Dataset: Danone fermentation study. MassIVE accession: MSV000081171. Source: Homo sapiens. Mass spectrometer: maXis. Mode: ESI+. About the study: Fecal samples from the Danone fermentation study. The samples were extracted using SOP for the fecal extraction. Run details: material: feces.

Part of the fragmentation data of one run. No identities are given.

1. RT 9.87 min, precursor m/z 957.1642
strong (>30%): 87.0436 954.6860 957.1669
medium (5-30%): 203.1268 447.2882 563.3760 621.4229 680.4659 795.5414 911.6310 936.6450 937.1357 937.6401 955.1864

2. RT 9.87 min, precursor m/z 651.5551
strong (>30%): 337.1054 648.1089 648.4443 648.7747 651.5576
medium (5-30%): 338.1081 649.1124 649.4384
weak (<5%): 339.1115

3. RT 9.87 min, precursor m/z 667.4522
strong (>30%): 667.4537
medium (5-30%): 87.0443 117.0901 186.1198 203.1301 273.1952 331.2263 447.2939 663.5804 664.4651 665.1284 665.4617 665.5800 665.8005

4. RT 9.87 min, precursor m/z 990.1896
strong (>30%): 988.6672 990.1874
medium (5-30%): 117.0897 186.1200 447.3011 622.4411 903.1202 960.6474 961.2280 986.1899 986.6968 987.2180 987.7078 988.2134

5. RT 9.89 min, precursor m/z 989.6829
strong (>30%): 989.6873
medium (5-30%): 986.6987 987.2124 987.7115
weak (<5%): 117.0898 337.1125 369.2408 542.3807 853.5845 904.1240 938.9794 959.6326 978.6832 986.1962

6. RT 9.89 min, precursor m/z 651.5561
strong (>30%): 337.1033 648.1068 648.4423 651.5511
medium (5-30%): 338.1057 648.7723 649.1094 649.4372

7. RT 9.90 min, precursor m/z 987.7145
strong (>30%): 175.1335 563.3765 987.7184
medium (5-30%): 233.1732 447.2975 621.4231 677.4540 737.4939 796.5476 853.6420 911.6039 984.7509 985.2415 986.2095

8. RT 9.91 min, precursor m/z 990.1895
strong (>30%): 990.1917
medium (5-30%): 986.6912 987.2048 987.7110 988.2131 988.6854
weak (<5%): 87.0423 117.0912 563.3756 679.4681 960.6503 986.1992 987.0237 987.5905

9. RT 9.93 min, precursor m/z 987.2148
strong (>30%): 987.2127
medium (5-30%): 87.0434 117.0923 313.2014 621.4159 679.4575 737.4985 795.4833 795.5413 853.5877 902.6238 911.6209 969.6669 984.6946

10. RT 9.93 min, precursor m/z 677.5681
strong (>30%): 337.1070 365.1356 677.5657
medium (5-30%): 338.1108 366.1405 675.9483
weak (<5%): 631.4108 675.4525

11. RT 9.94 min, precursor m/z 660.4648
strong (>30%): 81.0303 117.0897 233.1735 267.1791 389.2556 438.2876 447.2917
medium (5-30%): 175.1346 409.2663 438.7900 448.3045 496.3386 657.4352 657.7739

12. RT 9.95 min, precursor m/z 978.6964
strong (>30%): 81.0318 87.0463 117.0894 157.1220 175.1323 233.1745 244.1677 273.1905 302.2093 621.4257 974.6865 975.1689 975.6680 976.1557

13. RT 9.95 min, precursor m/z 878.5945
strong (>30%): 876.6241 878.6010
medium (5-30%): 99.0807 157.1264 437.2779 505.3312 604.4091 793.5511 855.5989 856.0974 857.0963 862.2682 874.5996 876.1132

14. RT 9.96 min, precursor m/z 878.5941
strong (>30%): 878.5976
medium (5-30%): 99.0805 157.1233 641.9335 796.5564 805.5521 856.1016 856.5859 874.2858 874.5831 875.6982 876.0240 876.1248 876.6187

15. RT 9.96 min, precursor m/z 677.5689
strong (>30%): 337.1048 365.1353 677.5676
medium (5-30%): 142.9378 338.1080 366.1365 631.4122 675.5252 675.9580
weak (<5%): 175.1327 675.4460

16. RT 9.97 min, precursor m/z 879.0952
strong (>30%): 876.1141 876.6194 879.0967
medium (5-30%): 99.0793 117.0927 157.1246 341.2666 612.9240 855.5914 856.1000 856.5963 857.0854 876.0294 877.1256

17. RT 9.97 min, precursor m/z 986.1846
strong (>30%): 87.0439 99.0800 117.0917 175.1316 389.2552 563.3740 621.4102 737.4957 795.5486 853.5869 983.6855 986.1887
medium (5-30%): 679.4560 965.6419

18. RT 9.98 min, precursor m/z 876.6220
strong (>30%): 157.1199 795.5486 856.0954 872.5836 873.0804 873.6071 874.1116 874.6030 876.6191
medium (5-30%): 99.0773 409.2665 792.5286 850.5658 855.5899

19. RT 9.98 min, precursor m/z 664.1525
strong (>30%): 81.0323 117.0907 175.1351 186.1226 215.1426 233.1761 244.1679 389.2515 447.2911 496.3283 505.3297 563.3796 621.4174 660.4693

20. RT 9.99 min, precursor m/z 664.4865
strong (>30%): 81.0316 87.0441 99.0798 117.0896 175.1328 215.1432 244.1658 267.1735 305.8740 389.2573 409.2652 496.3271 505.3311 563.3738

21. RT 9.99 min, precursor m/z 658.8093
strong (>30%): 81.0311 117.0891 175.1331 186.1273 247.8289 325.2174 380.2468 438.2888 447.2949 467.3131 496.3292 505.3331 525.3510 621.4189

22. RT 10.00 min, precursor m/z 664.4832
strong (>30%): 81.0314 87.0444 117.0906 175.1316 215.1430 233.1746 247.8313 267.1814 389.2550 409.2686 447.2960 505.3327 563.3757 621.4210

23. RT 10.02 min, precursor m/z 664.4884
strong (>30%): 81.0312 87.0431 117.0920 175.1315 247.8296 273.1889 305.8693 389.2501 409.2670 438.2862 447.2922 505.3369 563.3774 621.4175

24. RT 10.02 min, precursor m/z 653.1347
strong (>30%): 337.1048 338.1085
medium (5-30%): 117.0900 166.1276
weak (<5%): 195.8070

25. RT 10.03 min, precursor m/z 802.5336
strong (>30%): 800.5497 800.8895 802.5392
medium (5-30%): 81.0303 87.0439 117.0900 200.1263 203.1266 229.1538 798.5472 798.9019 799.2162 799.5590 800.0331

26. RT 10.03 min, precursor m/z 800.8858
strong (>30%): 81.0317 87.0443 417.2323 667.4449 796.5238 800.8893
medium (5-30%): 115.0775 175.1320 226.9474 351.2548 373.2151 791.2296 796.5792 798.0563

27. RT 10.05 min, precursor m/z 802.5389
strong (>30%): 800.5571 800.8870 802.5374
medium (5-30%): 87.0439 117.0898 186.1237 200.1262 287.1809 337.1185 487.3227 668.1195 799.2509 800.4300 800.8113

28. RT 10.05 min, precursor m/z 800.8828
strong (>30%): 87.0453 800.8885
medium (5-30%): 200.1203 231.1651 261.1707 342.7636 417.2318 470.3185 475.2787 597.4290 787.8590 792.1100 797.9221 799.3726

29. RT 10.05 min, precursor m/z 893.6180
strong (>30%): 893.6203
medium (5-30%): 81.0310 87.0445 99.0797 244.1668 291.2203 389.2464 467.8368 563.3796 814.5511 841.9001 853.5762 891.1644 891.6375

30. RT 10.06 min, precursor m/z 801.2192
strong (>30%): 87.0450 117.0890
medium (5-30%): 81.0305 157.1146 203.1281 316.2119 371.2449 626.9066 797.5609 798.6855 799.2300 799.4855 799.5222 799.6240

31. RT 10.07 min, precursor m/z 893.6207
strong (>30%): 893.6157
medium (5-30%): 115.0746 157.1222 175.1320 229.1536 302.7106 337.1033 525.3712 545.3648 555.9686 563.3796 720.0367 891.1420 891.6533

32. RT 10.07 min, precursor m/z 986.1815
strong (>30%): 87.0440 986.1848
medium (5-30%): 389.2614 621.4189 679.4589 737.5053 795.5366 853.5888 965.6672 966.1580 966.6720 969.6515 983.7062 984.2084

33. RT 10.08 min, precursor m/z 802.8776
strong (>30%): 117.0909 800.5562 800.8846 801.2203 802.8837
medium (5-30%): 87.0429 203.1299 229.1175 359.2061 667.7812 765.2104 799.5040 800.0233 800.5057

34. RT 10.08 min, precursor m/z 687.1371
strong (>30%): 667.7916 685.4387 687.1393
medium (5-30%): 81.0320 115.0755 175.1361 267.1809 273.1913 305.8737 345.2405 667.4597 668.1217 684.4531 685.1544

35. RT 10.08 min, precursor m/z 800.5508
strong (>30%): 200.1214 341.1888 800.5532
medium (5-30%): 81.0318 87.0442 115.1104 145.0898 175.1310 247.1559 258.1622 510.8415 797.6322 798.5554 798.8986

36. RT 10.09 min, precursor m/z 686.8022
strong (>30%): 686.8035
medium (5-30%): 99.0789 117.0881 173.1534 175.1060 175.1323 253.1427 642.1857 667.4545 667.7983 668.1373 683.4352 684.4800 685.1600

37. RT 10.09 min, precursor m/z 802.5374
strong (>30%): 87.0442 800.5579 800.8954 802.5366
medium (5-30%): 117.0898 186.1215 200.1228 257.1584 316.2113 787.2014 799.2524 799.6522 799.9061 800.0001

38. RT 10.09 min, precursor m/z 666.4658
strong (>30%): 87.0442 99.0812 117.0916 267.1762 273.1858 286.8610 313.2010 389.2552 447.2932 467.3083 505.3319 621.4274 663.4615 666.4757

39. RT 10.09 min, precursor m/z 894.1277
strong (>30%): 894.1213
medium (5-30%): 81.0305 101.0959 157.1220 175.1237 229.1423 233.1729 389.2585 726.8125 815.5714 842.2759 891.1395 891.6431 892.1173

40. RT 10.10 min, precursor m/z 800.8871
strong (>30%): 87.0439 799.2349 800.8848
medium (5-30%): 101.0996 157.1255 175.1310 200.1243 704.8375 743.8259 762.9913 779.5205 787.8582 797.8533 798.8807

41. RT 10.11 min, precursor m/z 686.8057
strong (>30%): 686.8040
medium (5-30%): 81.0331 87.0445 186.1250 337.1022 429.2852 447.3021 487.3254 667.7919 683.4579 684.4128 684.4586 684.5601 685.1481

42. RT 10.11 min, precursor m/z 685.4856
strong (>30%): 87.0440 157.1224 175.1324 233.1752 247.1581 247.8272 253.8546 286.8539 311.1956 467.3099 526.3651 563.3837 667.4506 679.4534

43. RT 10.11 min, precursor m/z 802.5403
strong (>30%): 800.5424 800.8898 802.5427
medium (5-30%): 87.0434 203.1283 229.1436 233.1773 261.1764 371.2409 539.3693 646.8674 787.1886 799.5615 800.6466

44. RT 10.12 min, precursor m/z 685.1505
strong (>30%): 117.0898 157.1243 214.1473 215.1464 247.8276 286.8495 305.2004 325.1941 409.2632 427.2651 503.3212 563.3817 621.4167 683.4528

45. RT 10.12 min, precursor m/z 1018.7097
strong (>30%): 1018.7048
medium (5-30%): 157.1217 1015.2041 1015.7227 1016.2148 1016.6382 1016.7252
weak (<5%): 331.2122 680.4598 911.6219 930.6301 989.6959 994.6769 1017.1262

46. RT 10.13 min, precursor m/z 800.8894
strong (>30%): 87.0436 800.8860
medium (5-30%): 81.0315 117.0906 200.1233 233.1752 258.1600 417.2361 487.3305 626.4149 797.5436 798.5469 798.8868 799.2361

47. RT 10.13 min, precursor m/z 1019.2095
strong (>30%): 1017.6963 1019.2073
medium (5-30%): 117.0904 258.1707 337.1053 795.5518 1015.1873 1015.2240 1015.7003 1016.2399 1016.7388 1017.2544
weak (<5%): 233.1774 1017.1693

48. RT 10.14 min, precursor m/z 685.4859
strong (>30%): 81.0296 117.0912 175.1357 186.1239 244.1651 247.8256 313.1952 329.2023 331.7298 438.2801 496.3331 667.4675 679.4687 683.4380

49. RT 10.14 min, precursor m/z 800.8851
strong (>30%): 87.0449 157.1268 800.8879
medium (5-30%): 81.0326 117.0910 137.1030 203.1269 229.1446 316.6734 417.2458 765.5043 797.8673 798.9120 799.2366

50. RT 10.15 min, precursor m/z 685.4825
strong (>30%): 81.0310 117.0897 157.1211 175.1334 186.1234 215.1442 233.1698 244.1641 267.1746 286.8669 291.8538 306.2024 345.2371 679.4657

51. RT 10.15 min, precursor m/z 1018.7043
strong (>30%): 1018.6980
medium (5-30%): 99.0797 1015.2043 1015.6925 1016.2181 1016.7281
weak (<5%): 117.0896 337.1016 447.2971 679.4630 795.5589 796.5410 996.1879 1016.6157

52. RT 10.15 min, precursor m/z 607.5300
strong (>30%): 607.5289
medium (5-30%): 87.0422 604.4077 605.4240 605.5164
weak (<5%): 158.9661 212.0198 285.0070 301.2067 337.1084 424.0606 563.4031 568.1166 605.3727

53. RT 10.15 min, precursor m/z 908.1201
strong (>30%): 906.1326 908.1198
medium (5-30%): 87.0440 117.0873 821.9392 864.5752 884.6141 885.1516 903.6075 904.6271 904.8384 905.1406 905.6452 906.0667

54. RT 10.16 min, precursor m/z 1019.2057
strong (>30%): 1017.6882 1019.2091
medium (5-30%): 87.0448 1015.2129 1015.7004 1016.2234 1016.7308 1017.2189
weak (<5%): 88.0473 115.0712 175.1321 233.1738 621.4189 1017.4701

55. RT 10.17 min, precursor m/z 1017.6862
strong (>30%): 1017.6934
medium (5-30%): 81.0315 87.0443 117.0921 157.1266 203.1256 473.2615 563.3778 795.5453 995.1791 1014.2295 1014.7531 1015.2059 1015.7237

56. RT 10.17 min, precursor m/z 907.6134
strong (>30%): 905.6395 907.6177
medium (5-30%): 99.0788 101.0704 159.1362 884.6313 885.1079 885.6047 902.5942 903.6055 903.6589 904.2716 904.5809 905.1400

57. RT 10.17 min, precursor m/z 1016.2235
strong (>30%): 1016.2256
medium (5-30%): 87.0438 117.0906 157.1170 233.1708 505.3383 735.4705 893.6087 911.6346 994.6805 995.6727 1012.7236 1013.2434 1013.7416

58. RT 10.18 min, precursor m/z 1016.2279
strong (>30%): 87.0418 1016.2339
medium (5-30%): 101.0962 115.0747 157.1021 175.1307 203.1283 313.1993 679.4614 795.5392 994.6797 995.1808 1012.7161 1013.7258

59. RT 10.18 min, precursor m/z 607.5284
strong (>30%): 607.5272
medium (5-30%): 604.4104 605.3901
weak (<5%): 80.9484 99.0807 168.0533 184.8926 206.1376 310.3098 337.1210 353.2446 355.0847 600.2848 600.4409

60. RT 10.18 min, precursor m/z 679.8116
strong (>30%): 337.1076 365.1367 677.4116
medium (5-30%): 117.0906 175.1318 186.1209 233.1725 244.1607 338.1111 366.1402 371.2417 438.2840 676.4514 677.5714

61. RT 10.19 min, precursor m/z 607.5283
strong (>30%): 607.5278
weak (<5%): 87.0427 101.0654 160.9611 163.0776 221.1903 300.3000 464.1777 564.3116 596.5330 604.4114 604.5530 605.3443 605.4128

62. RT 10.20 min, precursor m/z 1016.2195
strong (>30%): 87.0434 117.0891 994.6848 995.1971 1013.2326 1016.2093
medium (5-30%): 145.0845 203.1278 647.4042 679.4565 737.4932 795.5395 995.6834 1014.2369

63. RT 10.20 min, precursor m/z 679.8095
strong (>30%): 337.1052 365.1375 677.4086
medium (5-30%): 87.0441 99.0799 117.0907 157.1057 186.1254 233.1794 247.8300 338.1086 366.1404 409.2714 677.5723

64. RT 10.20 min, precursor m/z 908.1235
strong (>30%): 908.1188
medium (5-30%): 885.1100 904.6242 905.1461 905.6453 906.1464
weak (<5%): 235.1655 295.8426 717.4893 835.5740 856.1041 884.6151 885.6230 904.5703

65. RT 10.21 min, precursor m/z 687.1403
strong (>30%): 687.1371
medium (5-30%): 81.0304 684.8060 685.1493 685.4364
weak (<5%): 87.0434 117.0903 175.1304 186.1214 215.1494 273.1899 679.4661 679.8100 684.4772

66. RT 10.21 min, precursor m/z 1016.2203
strong (>30%): 87.0437 175.1344 853.5875 994.6978 1016.2154
medium (5-30%): 117.0918 621.4196 679.4724 737.4987 795.5441 796.5591 995.1730 1012.7368 1014.2521

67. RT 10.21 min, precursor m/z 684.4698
strong (>30%): 81.0306 87.0430 117.0899 175.1318 186.1254 233.1777 389.2559 447.2941 467.3139 554.3762 563.3774 679.4667 680.4606 684.4684

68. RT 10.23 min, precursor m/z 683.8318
strong (>30%): 87.0447 117.0903 175.1336 215.1467 233.1761 305.8700 325.2187 366.1399 389.2537 438.2862 563.3765 621.4197 663.4505 679.4637

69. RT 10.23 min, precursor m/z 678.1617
strong (>30%): 337.1056 365.1363
medium (5-30%): 117.0904 233.1731 247.8273 338.1030 366.1419 389.2534 409.2627 438.2875 495.2684 607.3845 663.4477 675.4459

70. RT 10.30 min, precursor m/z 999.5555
strong (>30%): 337.1050
medium (5-30%): 338.1062 685.4385
weak (<5%): 686.4400

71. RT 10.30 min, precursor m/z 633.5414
strong (>30%): 633.5416
medium (5-30%): 337.1096 365.1362 631.4011 631.5391
weak (<5%): 99.0728 176.0878 226.9532 236.9972 319.1429 325.7473 443.2902 509.0290 527.3672

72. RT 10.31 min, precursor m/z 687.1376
strong (>30%): 685.4365 687.1379
weak (<5%): 685.1536

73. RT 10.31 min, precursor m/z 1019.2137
strong (>30%): 1019.2096
medium (5-30%): 1016.2272 1016.7354 1017.2343 1017.6819
weak (<5%): 87.0429 563.3773 621.4242 679.4617 680.4655 737.5018 911.6158 1015.2091 1015.7011

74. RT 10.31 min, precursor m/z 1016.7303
strong (>30%): 1016.7338
medium (5-30%): 87.0446 117.0906 389.2500 447.2951 505.3394 563.3698 621.4166 737.5007 795.5523 853.5903 911.6277 969.6751 1015.2130

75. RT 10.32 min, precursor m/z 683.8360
strong (>30%): 117.0899 175.1346 186.1280 233.1724 267.1774 389.2495 467.3144 495.2648 505.3306 563.3813 621.4207 663.4540 664.4635 679.4615

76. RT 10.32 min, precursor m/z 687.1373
strong (>30%): 685.4361 687.1373
weak (<5%): 99.0798 117.0905 247.8307 679.4672 685.1475

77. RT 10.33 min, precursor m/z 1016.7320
strong (>30%): 1016.7329
medium (5-30%): 87.0429 115.0748 175.1323 563.3770 621.4169 679.4565 680.4653 737.4998 738.5117 853.5788 994.6760 1014.7479 1015.2070

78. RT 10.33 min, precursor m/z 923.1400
strong (>30%): 921.6169 923.1417
medium (5-30%): 157.1227 453.9467 454.9385 565.9565 687.8333 789.9836 878.9763 899.9849 920.1650 920.6117 920.6666 921.1617

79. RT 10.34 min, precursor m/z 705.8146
strong (>30%): 365.1377 705.8114
medium (5-30%): 87.0456 133.0896 175.1424 283.2657 366.1399 663.4556 686.7984 687.1426 687.4806 687.8201 703.3792 704.1801

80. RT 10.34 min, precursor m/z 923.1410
strong (>30%): 923.1393
medium (5-30%): 235.1607 245.9361 321.9286 453.9522 472.9337 565.9626 677.9718 789.9949 919.3101 920.6636 921.1596 921.3333 921.6141

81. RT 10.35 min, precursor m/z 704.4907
strong (>30%): 365.1367
medium (5-30%): 115.0770 117.0930 258.1808 337.1034 365.0619 365.0919 385.2018 467.8218 686.8074 687.1544 687.4755 701.4001 701.9954

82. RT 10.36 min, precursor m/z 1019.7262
strong (>30%): 1019.7142
medium (5-30%): 795.5452 1016.2316 1016.7318 1017.2369 1017.6864 1018.1859
weak (<5%): 447.2925 505.3374 563.3845 621.4202 679.4651 853.5755 1015.7100

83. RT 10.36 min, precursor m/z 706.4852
strong (>30%): 365.1371 706.4839
medium (5-30%): 87.0452 337.1032 338.1122 366.1362 367.1393 496.3557 686.8064 687.1417 687.8086 704.4790 704.6011 704.9697

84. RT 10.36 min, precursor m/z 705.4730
strong (>30%): 365.1371 705.4710
medium (5-30%): 87.0447 117.0897 337.1061 344.9091 366.1487 686.8073 687.1314 687.4771 697.5090 702.4102 702.4896 703.8127

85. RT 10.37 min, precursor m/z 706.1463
strong (>30%): 365.1363 706.1519
medium (5-30%): 87.0458 233.1788 366.1424 367.1457 686.7951 687.1385 687.4718 703.5229 703.8318 704.1610 704.4789 704.6431

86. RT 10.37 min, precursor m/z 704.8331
strong (>30%): 365.1355
medium (5-30%): 87.0443 99.0784 244.1630 284.2690 324.8780 337.1063 366.1401 429.2910 505.3336 676.9218 687.1407 699.2267 700.9866

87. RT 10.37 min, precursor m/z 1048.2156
strong (>30%): 1046.6991 1048.2290
medium (5-30%): 87.0435 337.1140 503.3116 1018.7238 1019.1960 1024.2068 1024.7222 1044.2010 1044.7383 1045.2294 1045.7428 1046.2512

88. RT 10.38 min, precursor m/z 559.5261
strong (>30%): 559.5198
medium (5-30%): 87.0433
weak (<5%): 203.1258 222.0428 323.2643 349.0392 429.2820 485.5240 503.8711 515.2856 515.3134 556.3720 557.3930 557.5149

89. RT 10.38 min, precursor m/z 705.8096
strong (>30%): 365.1362 705.8047
medium (5-30%): 81.0312 87.0459 233.1730 316.2074 366.1417 389.2679 679.4586 686.8113 687.1425 698.8349 703.8196 704.1471

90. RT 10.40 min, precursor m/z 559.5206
strong (>30%): 559.5186
weak (<5%): 87.0417 159.9427 242.2864 317.1288 367.0191 372.2009 423.1848 458.2777 487.3427 515.3218 556.3840 556.4638 557.3240

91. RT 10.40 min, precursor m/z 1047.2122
strong (>30%): 1047.2081
medium (5-30%): 87.0448 1019.2311 1019.7194 1044.2220 1044.7308 1045.2458
weak (<5%): 429.2831 938.0347 960.6882 1024.7019 1025.2208 1043.2654 1044.3638
